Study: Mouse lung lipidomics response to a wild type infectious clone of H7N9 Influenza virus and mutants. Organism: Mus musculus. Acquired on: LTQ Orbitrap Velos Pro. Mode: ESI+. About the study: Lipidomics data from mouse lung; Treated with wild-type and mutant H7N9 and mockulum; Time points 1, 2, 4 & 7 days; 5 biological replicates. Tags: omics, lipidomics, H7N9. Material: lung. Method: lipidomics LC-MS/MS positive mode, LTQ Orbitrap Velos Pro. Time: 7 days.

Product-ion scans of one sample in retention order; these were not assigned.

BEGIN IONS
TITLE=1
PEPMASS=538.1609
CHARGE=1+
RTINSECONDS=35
149.044 824
151.041 233
167.054 141
281.049 621
282.050 307
283.047 775
299.060 792
300.060 407
301.057 999
343.012 157
344.974 115
346.973 241
361.025 188
417.032 759
END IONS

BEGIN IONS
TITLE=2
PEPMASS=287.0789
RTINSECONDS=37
147.020 37
177.050 999
178.031 72
187.036 36
195.093 29
205.030 193
218.269 37
222.990 29
225.100 44
227.093 307
246.090 68
251.169 39
269.150 235
270.155 189
END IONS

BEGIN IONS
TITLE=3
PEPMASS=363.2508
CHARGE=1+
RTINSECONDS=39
99.091 356
148.963 172
179.996 39
205.126 149
233.109 32
247.089 999
265.132 190
303.996 48
315.003 28
321.347 31
321.968 29
327.215 44
345.224 318
346.045 64
END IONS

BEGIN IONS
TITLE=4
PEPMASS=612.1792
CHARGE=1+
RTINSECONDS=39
149.044 204
221.083 294
223.079 126
239.094 125
281.049 114
285.008 290
286.008 132
287.005 198
299.060 164
301.057 110
355.068 643
356.068 376
357.066 999
417.034 123
END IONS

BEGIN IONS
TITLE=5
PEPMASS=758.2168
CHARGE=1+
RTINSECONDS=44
149.044 635
167.055 144
221.083 460
225.041 264
239.093 160
281.049 583
285.008 115
299.060 999
341.016 420
344.976 182
355.067 387
359.026 697
415.034 480
429.088 113
END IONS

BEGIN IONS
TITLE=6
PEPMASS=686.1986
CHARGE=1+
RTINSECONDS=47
281.065 37
340.985 71
342.091 89
343.059 95
355.180 170
356.124 142
357.184 140
429.103 471
430.105 415
431.112 999
565.307 52
623.631 53
668.121 37
669.167 62
END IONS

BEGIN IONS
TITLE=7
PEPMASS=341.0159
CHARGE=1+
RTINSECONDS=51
278.095 311
281.148 818
283.194 478
285.089 376
295.122 595
297.970 289
298.971 262
299.929 578
305.340 321
312.340 276
323.079 677
324.905 999
325.970 347
341.012 339
END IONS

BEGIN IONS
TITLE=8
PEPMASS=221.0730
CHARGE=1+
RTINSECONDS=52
125.089 99
158.080 110
160.977 999
162.074 143
163.074 280
165.162 160
175.061 158
176.018 205
178.015 139
179.000 161
180.018 559
185.147 364
193.080 190
203.087 870
END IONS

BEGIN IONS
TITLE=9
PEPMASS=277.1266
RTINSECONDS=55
137.167 91
157.026 126
167.044 61
181.044 141
203.027 999
206.127 66
217.246 109
219.123 97
221.257 78
231.065 301
232.975 178
241.177 59
259.197 318
260.122 138
END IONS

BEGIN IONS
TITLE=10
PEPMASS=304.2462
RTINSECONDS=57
113.134 104
241.102 180
248.299 65
255.976 54
259.136 159
259.810 64
262.980 241
268.041 302
268.816 88
277.171 49
281.117 133
286.309 661
287.153 999
288.005 56
END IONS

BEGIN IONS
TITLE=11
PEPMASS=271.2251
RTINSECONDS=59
193.051 67
197.093 94
211.202 263
213.175 78
215.088 45
217.193 74
225.227 96
226.117 97
227.114 69
230.095 103
235.226 199
243.259 95
253.225 999
254.205 420
END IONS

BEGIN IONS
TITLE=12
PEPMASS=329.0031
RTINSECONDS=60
174.909 123
176.932 40
250.978 450
252.985 999
269.253 38
311.297 119
312.246 40
END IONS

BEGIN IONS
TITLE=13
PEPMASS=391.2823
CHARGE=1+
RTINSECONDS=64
113.076 370
148.934 999
166.949 171
261.014 191
279.085 993
279.821 21
373.282 36
END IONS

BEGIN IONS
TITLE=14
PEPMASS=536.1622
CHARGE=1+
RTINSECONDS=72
147.065 32
149.044 552
167.054 106
221.083 120
223.062 89
225.042 38
239.094 61
281.050 792
299.060 999
326.964 54
341.016 107
344.974 238
359.027 152
415.034 440
END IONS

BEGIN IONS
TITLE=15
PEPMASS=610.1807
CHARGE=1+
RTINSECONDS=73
149.044 172
167.055 34
221.083 252
225.042 24
239.093 135
266.998 49
281.049 139
285.008 291
299.060 177
344.975 56
355.068 999
400.982 123
415.034 83
418.992 64
END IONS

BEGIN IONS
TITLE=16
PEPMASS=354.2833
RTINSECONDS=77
103.075 626
119.070 37
163.131 28
266.997 130
268.977 43
285.008 999
END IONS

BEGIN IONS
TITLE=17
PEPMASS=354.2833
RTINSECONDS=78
103.071 999
175.061 634
266.972 830
285.078 80
291.276 35
295.033 79
298.904 35
308.319 32
309.193 116
312.969 49
313.822 88
336.413 133
337.249 413
339.102 55
END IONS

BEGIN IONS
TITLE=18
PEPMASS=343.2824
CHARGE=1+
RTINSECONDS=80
101.068 323
119.104 444
225.246 179
231.076 999
243.135 771
284.349 215
285.180 165
297.250 580
298.205 567
301.250 145
302.968 163
313.125 174
325.267 932
326.723 257
END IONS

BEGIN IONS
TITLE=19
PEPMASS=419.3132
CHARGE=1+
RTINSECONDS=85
85.119 137
127.095 528
149.023 154
261.261 27
265.264 25
275.082 999
293.170 503
355.891 39
377.074 61
377.886 123
378.808 102
384.147 39
401.067 241
401.962 97
END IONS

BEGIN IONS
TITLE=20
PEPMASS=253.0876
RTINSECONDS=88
115.089 36
129.072 34
141.053 33
151.138 26
179.232 79
195.024 70
197.153 111
207.215 110
210.971 72
212.087 25
217.185 288
225.115 39
235.183 999
236.062 37
END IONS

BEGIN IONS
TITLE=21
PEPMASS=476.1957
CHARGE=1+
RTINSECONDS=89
221.182 90
295.125 37
369.162 209
395.386 42
413.396 91
416.487 29
431.214 54
439.868 22
443.252 27
457.818 101
459.198 999
460.025 24
END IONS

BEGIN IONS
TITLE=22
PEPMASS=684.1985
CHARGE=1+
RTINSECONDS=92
149.044 304
167.054 69
221.083 364
225.041 281
239.094 129
281.050 117
285.008 186
299.060 170
341.016 639
355.067 599
359.026 999
400.982 115
418.995 53
429.087 347
END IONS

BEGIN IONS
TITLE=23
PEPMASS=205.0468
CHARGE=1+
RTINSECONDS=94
97.103 95
133.074 50
144.947 130
148.090 39
149.052 225
156.079 45
159.086 34
161.064 125
163.021 181
164.046 999
177.970 36
187.104 412
187.988 161
END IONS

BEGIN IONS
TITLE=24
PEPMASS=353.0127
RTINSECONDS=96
125.133 247
151.145 418
179.081 320
195.128 363
205.254 295
221.900 261
229.271 289
256.227 333
290.135 529
293.067 504
307.333 335
312.006 999
316.377 228
325.309 270
END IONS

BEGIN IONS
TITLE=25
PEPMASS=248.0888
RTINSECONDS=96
140.994 10
143.011 10
145.025 7
160.017 25
160.037 17
169.026 19
171.042 27
188.048 28
203.011 31
204.099 19
205.026 220
206.078 16
248.089 999
END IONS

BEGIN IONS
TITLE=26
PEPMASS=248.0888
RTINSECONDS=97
136.010 125
150.116 105
170.050 60
172.076 70
174.011 77
188.962 36
190.229 39
205.040 999
206.038 183
209.091 94
212.996 61
220.202 163
230.081 354
231.222 328
END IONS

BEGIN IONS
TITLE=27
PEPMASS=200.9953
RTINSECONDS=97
100.956 61
115.980 40
118.967 108
128.143 34
133.990 56
140.995 33
142.003 132
157.026 316
159.005 97
159.969 999
160.012 68
170.008 33
177.979 291
185.032 54
END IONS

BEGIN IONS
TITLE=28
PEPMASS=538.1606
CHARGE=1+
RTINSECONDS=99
149.044 827
150.043 131
151.040 209
167.054 205
281.049 606
282.050 314
283.047 661
299.060 738
300.061 371
301.057 999
344.973 131
346.972 293
361.025 216
417.033 797
END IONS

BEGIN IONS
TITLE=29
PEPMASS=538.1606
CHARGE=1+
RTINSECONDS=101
280.981 107
282.043 47
283.040 113
505.096 379
520.059 54
521.126 999
522.087 22
END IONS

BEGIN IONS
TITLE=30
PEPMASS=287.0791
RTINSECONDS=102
174.989 23
177.040 999
189.111 24
205.026 50
219.212 22
223.181 24
225.002 28
227.056 101
231.201 50
243.222 31
245.172 70
259.841 32
269.130 160
270.126 75
END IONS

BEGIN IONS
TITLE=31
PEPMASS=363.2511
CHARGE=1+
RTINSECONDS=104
99.088 510
148.982 255
205.046 23
247.114 999
257.321 35
265.130 180
300.177 24
305.185 22
318.263 26
321.961 29
323.123 22
327.245 61
345.177 251
346.160 44
END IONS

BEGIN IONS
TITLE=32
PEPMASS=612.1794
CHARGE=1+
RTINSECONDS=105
149.044 771
221.082 651
223.080 240
239.094 327
281.049 341
285.008 767
286.008 470
287.005 802
299.060 373
301.058 308
355.068 634
356.068 329
357.065 999
402.980 348
END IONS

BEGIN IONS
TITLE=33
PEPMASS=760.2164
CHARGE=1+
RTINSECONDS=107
280.991 999
282.055 399
283.021 767
340.973 244
355.037 152
357.036 129
429.104 179
430.061 234
431.210 464
503.156 488
504.082 241
505.112 853
742.524 179
743.270 151
END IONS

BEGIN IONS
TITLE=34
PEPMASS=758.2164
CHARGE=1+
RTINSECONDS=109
149.044 796
184.073 90
221.083 530
225.041 347
239.093 172
281.049 935
285.008 259
299.060 999
341.015 500
344.976 194
355.067 411
359.026 828
415.034 569
429.085 234
END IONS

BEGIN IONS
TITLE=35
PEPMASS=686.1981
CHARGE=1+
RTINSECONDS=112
229.796 26
283.090 30
341.065 50
342.053 47
343.037 121
355.152 140
356.075 96
357.075 111
429.076 414
430.117 429
431.170 999
431.840 29
446.439 34
669.167 86
END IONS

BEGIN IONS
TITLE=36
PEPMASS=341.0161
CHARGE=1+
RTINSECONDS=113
123.015 329
153.067 263
181.084 254
239.103 284
263.167 412
281.263 508
285.239 622
296.159 380
297.371 287
298.995 783
299.823 292
322.996 999
324.923 657
326.111 631
END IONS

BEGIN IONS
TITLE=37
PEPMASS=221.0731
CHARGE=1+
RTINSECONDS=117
113.011 109
132.132 68
133.065 102
145.114 112
149.183 144
161.085 389
165.090 101
176.133 158
178.129 84
179.081 83
180.045 202
193.112 196
203.147 999
204.081 123
END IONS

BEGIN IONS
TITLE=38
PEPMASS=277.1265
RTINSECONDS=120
147.997 58
153.187 55
160.080 68
202.990 999
216.971 75
219.203 78
221.174 78
230.953 221
232.223 57
233.089 71
241.211 102
249.274 104
259.130 791
260.056 157
END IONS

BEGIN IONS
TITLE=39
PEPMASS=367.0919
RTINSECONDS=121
137.074 31
175.159 27
255.193 21
296.940 30
307.203 34
309.018 999
310.084 26
321.297 24
322.238 39
325.017 21
331.286 69
340.151 463
349.298 313
350.294 65
END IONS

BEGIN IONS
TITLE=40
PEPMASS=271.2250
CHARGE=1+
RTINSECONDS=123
123.154 61
125.114 107
128.998 88
197.180 71
205.014 81
211.018 108
215.180 73
225.283 106
229.127 153
231.057 78
236.102 96
253.188 999
254.171 416
263.196 118
END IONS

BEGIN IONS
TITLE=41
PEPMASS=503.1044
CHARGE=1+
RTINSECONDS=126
221.151 90
269.243 83
277.230 69
281.065 999
340.982 240
377.939 116
415.091 352
440.324 190
451.758 78
458.116 458
473.291 74
484.297 156
485.204 246
486.487 160
END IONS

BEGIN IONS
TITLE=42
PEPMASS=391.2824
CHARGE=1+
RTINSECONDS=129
113.074 392
148.969 999
166.982 189
260.963 208
279.093 998
279.917 26
373.209 35
END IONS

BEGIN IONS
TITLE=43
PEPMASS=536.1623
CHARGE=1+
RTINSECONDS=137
147.065 39
149.044 572
167.054 129
221.083 134
223.062 102
225.041 34
239.093 53
281.050 749
299.060 999
326.964 57
341.016 107
344.974 236
359.027 147
415.034 455
END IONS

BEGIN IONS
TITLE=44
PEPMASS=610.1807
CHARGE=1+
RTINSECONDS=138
149.044 174
167.055 38
221.083 274
239.093 121
266.998 49
281.050 150
285.008 306
299.060 190
344.976 55
355.068 999
400.982 116
415.034 90
418.993 52
489.053 24
END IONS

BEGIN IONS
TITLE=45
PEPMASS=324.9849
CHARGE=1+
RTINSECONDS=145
139.944 58
151.036 123
164.029 58
208.952 60
225.127 58
254.184 59
266.199 97
267.079 98
271.193 61
279.234 75
280.213 80
289.179 116
307.199 999
308.161 67
END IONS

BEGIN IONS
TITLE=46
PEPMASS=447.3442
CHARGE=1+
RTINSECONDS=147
99.103 60
141.066 285
149.032 30
288.151 57
289.164 448
307.205 150
429.413 45
431.063 999
END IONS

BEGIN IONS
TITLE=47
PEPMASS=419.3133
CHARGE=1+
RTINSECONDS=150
127.043 728
149.070 153
265.236 31
274.106 66
275.137 999
276.034 43
293.212 367
303.368 40
338.253 34
356.286 36
374.258 67
377.907 37
401.093 132
402.496 68
END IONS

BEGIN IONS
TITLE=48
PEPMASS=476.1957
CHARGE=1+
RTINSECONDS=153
179.032 26
221.072 75
295.139 26
355.126 25
369.073 280
396.128 21
413.263 92
431.155 57
443.214 114
459.046 999
459.910 47
END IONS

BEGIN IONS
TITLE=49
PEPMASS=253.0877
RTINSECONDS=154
123.039 34
135.170 36
147.179 58
175.183 126
193.185 64
194.998 151
197.134 139
199.147 39
207.085 106
211.085 59
217.218 162
225.208 48
235.189 999
236.196 76
END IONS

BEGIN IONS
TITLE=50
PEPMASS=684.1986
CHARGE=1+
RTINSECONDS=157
149.044 262
167.054 71
221.083 349
223.061 88
225.041 277
239.093 153
281.050 157
285.008 200
299.060 139
341.016 572
355.068 546
359.027 999
400.984 102
429.085 284
END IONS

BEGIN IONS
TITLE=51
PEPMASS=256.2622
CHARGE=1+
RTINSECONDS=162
104.107 201
124.999 43
146.026 19
164.070 23
168.064 10
184.072 71
196.059 12
196.095 14
224.091 58
228.053 10
228.121 12
238.066 11
241.093 12
256.262 999
END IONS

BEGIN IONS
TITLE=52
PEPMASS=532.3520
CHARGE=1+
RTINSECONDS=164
319.108 43
375.170 999
431.232 754
487.294 281
532.352 49
END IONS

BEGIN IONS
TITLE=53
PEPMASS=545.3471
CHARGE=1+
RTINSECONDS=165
380.258 157
453.342 93
454.384 82
464.448 100
481.348 255
482.495 360
485.418 115
500.180 155
501.311 125
503.575 100
513.264 416
526.797 145
527.452 999
528.325 94
END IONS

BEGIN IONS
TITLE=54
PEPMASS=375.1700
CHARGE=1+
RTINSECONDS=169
263.045 492
319.108 999
375.170 537
END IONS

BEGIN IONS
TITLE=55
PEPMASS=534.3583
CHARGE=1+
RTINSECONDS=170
115.151 40
208.154 43
309.697 39
319.103 44
319.186 38
375.170 233
376.173 833
377.176 999
431.221 57
432.236 434
433.238 979
488.299 57
489.302 426
534.357 77
END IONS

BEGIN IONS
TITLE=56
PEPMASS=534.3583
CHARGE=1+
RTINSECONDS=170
431.244 26
432.242 136
433.230 190
487.428 48
488.335 423
489.284 999
489.937 36
END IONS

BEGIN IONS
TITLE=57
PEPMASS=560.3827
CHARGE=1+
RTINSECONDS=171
291.310 101
388.236 148
431.306 185
435.321 82
486.104 116
487.289 936
497.458 235
502.387 109
504.394 112
515.332 236
516.292 87
528.309 272
542.269 999
543.346 372
END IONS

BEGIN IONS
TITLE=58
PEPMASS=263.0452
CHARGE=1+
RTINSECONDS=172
95.080 42
175.061 51
183.088 57
185.113 55
189.234 76
193.130 44
199.116 73
205.102 62
207.056 81
217.124 125
227.189 129
231.135 44
245.064 999
246.163 97
END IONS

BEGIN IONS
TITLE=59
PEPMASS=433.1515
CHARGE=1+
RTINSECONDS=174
159.117 28
215.134 96
223.032 63
244.971 113
271.198 35
279.095 229
321.039 275
322.960 29
335.197 196
376.236 148
377.132 999
401.035 29
415.263 52
424.764 34
END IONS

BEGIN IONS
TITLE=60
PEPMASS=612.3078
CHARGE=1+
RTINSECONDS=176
126.021 37
319.108 66
375.170 999
431.232 526
487.295 105
END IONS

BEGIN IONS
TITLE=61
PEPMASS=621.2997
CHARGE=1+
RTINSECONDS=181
269.233 84
287.314 37
335.067 44
361.295 655
393.252 30
449.152 38
467.230 244
468.192 28
529.167 161
547.323 50
565.173 36
585.393 34
603.355 999
604.382 109
END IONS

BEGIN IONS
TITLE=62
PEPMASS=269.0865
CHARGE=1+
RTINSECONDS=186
109.080 49
123.154 46
136.057 82
137.026 622
191.226 45
195.151 39
205.245 42
207.228 41
211.096 40
223.083 54
227.222 38
233.222 225
251.220 999
252.260 84
END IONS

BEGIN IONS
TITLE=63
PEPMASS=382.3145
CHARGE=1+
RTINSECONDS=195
96.882 25
101.059 46
103.075 999
109.101 48
178.943 25
185.097 299
203.821 27
222.146 32
279.118 37
326.865 27
338.186 150
347.138 24
364.293 25
382.319 79
END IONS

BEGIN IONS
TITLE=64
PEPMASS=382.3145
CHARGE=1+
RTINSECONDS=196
103.061 999
175.089 526
248.267 39
280.125 42
318.295 45
319.203 47
323.218 50
336.405 78
337.217 334
338.254 220
347.341 81
350.242 95
364.265 575
365.219 348
END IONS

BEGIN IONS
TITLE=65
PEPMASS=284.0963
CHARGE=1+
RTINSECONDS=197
103.038 45
127.111 20
131.033 188
133.049 46
133.085 136
134.088 26
152.056 22
158.153 49
161.044 280
177.111 22
189.038 207
217.033 999
239.147 175
END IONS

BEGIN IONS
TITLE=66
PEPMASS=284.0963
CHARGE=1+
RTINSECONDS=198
87.051 24
89.085 26
133.033 30
152.010 33
177.055 35
178.117 21
216.991 338
234.910 25
239.111 982
239.918 32
249.013 999
252.014 750
266.126 56
267.214 23
END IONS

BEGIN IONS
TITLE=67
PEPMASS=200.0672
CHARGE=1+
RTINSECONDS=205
98.961 16
98.975 30
116.971 29
117.974 28
132.998 17
140.994 632
157.974 99
158.978 148
175.985 30
176.988 40
200.067 999
END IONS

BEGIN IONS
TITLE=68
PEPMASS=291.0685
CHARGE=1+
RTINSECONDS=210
94.957 54
108.954 21
110.903 26
158.959 999
163.191 25
175.168 52
192.848 759
209.145 44
230.972 85
249.233 23
250.033 35
259.116 51
273.032 149
273.956 25
END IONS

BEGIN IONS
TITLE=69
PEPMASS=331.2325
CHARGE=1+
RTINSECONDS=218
185.163 999
185.794 85
187.141 128
199.157 285
256.161 188
END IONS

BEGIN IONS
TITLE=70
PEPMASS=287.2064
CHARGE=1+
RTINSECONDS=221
155.089 121
172.103 27
177.042 139
227.179 28
255.186 999
269.203 54
270.139 62
287.209 58
END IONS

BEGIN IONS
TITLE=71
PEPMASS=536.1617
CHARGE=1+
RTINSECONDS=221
147.065 43
149.044 579
167.054 133
221.083 127
223.062 116
225.042 35
239.093 51
281.049 784
299.060 999
326.963 58
341.016 109
344.974 230
359.026 149
415.034 450
END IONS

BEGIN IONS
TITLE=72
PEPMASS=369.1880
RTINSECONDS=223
147.053 113
185.140 30
213.083 22
235.122 31
281.072 721
282.065 73
299.010 35
310.153 44
324.379 23
325.257 49
327.193 86
337.212 999
351.201 144
352.305 35
END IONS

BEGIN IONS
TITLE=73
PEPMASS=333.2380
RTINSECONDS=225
110.016 20
185.062 742
186.058 999
187.032 543
188.048 64
189.170 42
199.074 81
200.071 125
201.042 89
256.168 73
257.142 185
258.123 119
END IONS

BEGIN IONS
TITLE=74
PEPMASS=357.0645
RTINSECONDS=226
115.005 299
133.049 160
199.129 238
227.113 96
245.152 547
266.984 180
268.014 188
268.979 999
311.293 85
325.189 357
330.292 115
339.305 202
341.156 77
348.729 241
END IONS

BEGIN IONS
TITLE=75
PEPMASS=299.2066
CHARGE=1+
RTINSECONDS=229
155.138 84
184.169 45
185.186 40
198.141 999
199.081 55
215.193 56
239.174 23
253.226 30
255.145 23
256.186 118
263.254 36
267.181 106
271.259 35
281.151 226
END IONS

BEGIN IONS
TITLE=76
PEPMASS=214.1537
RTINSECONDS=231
85.075 42
112.996 53
139.156 401
143.151 503
153.090 47
158.062 999
159.140 77
169.202 57
170.205 60
178.133 87
179.077 88
182.132 351
196.138 812
197.060 454
END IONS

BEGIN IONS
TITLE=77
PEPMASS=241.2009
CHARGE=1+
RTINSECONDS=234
184.147 999
198.173 411
223.178 127
END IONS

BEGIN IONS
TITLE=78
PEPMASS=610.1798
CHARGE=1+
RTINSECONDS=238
149.044 156
167.054 39
184.072 24
221.083 284
239.093 126
266.997 39
281.049 143
285.008 292
299.060 194
344.974 65
355.067 999
400.982 121
415.034 101
418.993 60
END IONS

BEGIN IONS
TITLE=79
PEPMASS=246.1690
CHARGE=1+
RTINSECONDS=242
134.085 42
169.003 48
171.079 81
183.069 153
187.064 999
196.065 173
198.116 115
201.093 55
202.148 120
203.008 271
204.130 110
214.191 518
228.101 708
229.079 421
END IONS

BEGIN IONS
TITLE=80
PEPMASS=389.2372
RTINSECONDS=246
185.073 67
199.075 173
243.083 105
288.180 999
314.179 60
357.207 80
371.253 23
END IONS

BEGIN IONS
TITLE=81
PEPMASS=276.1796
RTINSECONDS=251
129.092 268
130.058 247
144.157 284
173.197 999
174.163 928
175.050 861
187.048 255
216.072 228
217.214 206
232.220 349
233.237 226
244.145 897
258.286 905
259.186 798
END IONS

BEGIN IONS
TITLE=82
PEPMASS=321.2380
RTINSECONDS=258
116.070 513
117.073 302
118.074 159
153.040 75
187.143 999
188.146 974
189.149 999
321.238 506
END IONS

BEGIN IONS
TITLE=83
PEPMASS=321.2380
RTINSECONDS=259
187.090 654
188.076 789
189.108 999
289.196 49
303.180 95
END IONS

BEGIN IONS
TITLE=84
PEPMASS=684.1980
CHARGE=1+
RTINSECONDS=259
149.044 301
221.083 331
225.041 290
239.093 145
281.049 119
285.008 222
299.060 158
341.016 636
355.067 588
359.026 999
400.983 88
418.993 42
429.086 303
474.998 47
END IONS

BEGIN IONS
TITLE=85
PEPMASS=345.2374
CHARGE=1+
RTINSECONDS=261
98.096 28
116.070 994
117.073 505
118.074 259
130.085 40
156.138 32
185.127 355
187.143 47
199.144 134
200.146 61
201.159 747
202.162 999
203.164 946
345.239 483
END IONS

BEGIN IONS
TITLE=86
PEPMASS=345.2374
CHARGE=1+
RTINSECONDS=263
116.142 32
117.065 22
185.174 100
187.089 28
199.167 82
200.154 121
201.175 713
202.179 985
203.172 999
203.976 23
213.146 47
230.271 21
313.160 35
327.333 124
END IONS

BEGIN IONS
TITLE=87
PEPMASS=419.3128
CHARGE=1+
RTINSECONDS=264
71.088 57
113.140 30
127.125 513
148.970 105
275.066 999
293.236 282
356.211 33
361.166 41
374.415 43
378.927 30
383.337 51
387.157 196
401.218 151
402.276 34
END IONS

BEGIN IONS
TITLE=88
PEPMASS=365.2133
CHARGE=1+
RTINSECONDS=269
174.091 758
233.103 77
249.097 92
263.204 62
291.185 62
301.213 67
305.256 97
320.282 62
322.990 112
329.209 104
333.223 235
337.345 61
347.322 999
348.286 172
END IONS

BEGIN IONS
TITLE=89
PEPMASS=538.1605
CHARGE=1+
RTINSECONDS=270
149.044 952
151.040 208
167.054 191
221.083 147
281.049 618
282.049 273
283.047 847
299.060 887
300.060 417
301.057 999
346.973 338
361.024 190
416.039 146
417.032 777
END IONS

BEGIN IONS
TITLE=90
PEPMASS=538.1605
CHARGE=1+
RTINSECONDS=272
281.122 102
282.094 38
283.022 119
504.422 32
505.185 381
519.682 22
520.555 69
521.184 999
END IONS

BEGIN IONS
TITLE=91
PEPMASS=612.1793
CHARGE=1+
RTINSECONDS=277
221.080 42
269.024 43
281.077 55
283.057 65
355.057 531
356.079 533
357.075 999
371.100 35
373.081 47
579.152 88
580.399 67
593.445 33
594.378 75
595.211 67
END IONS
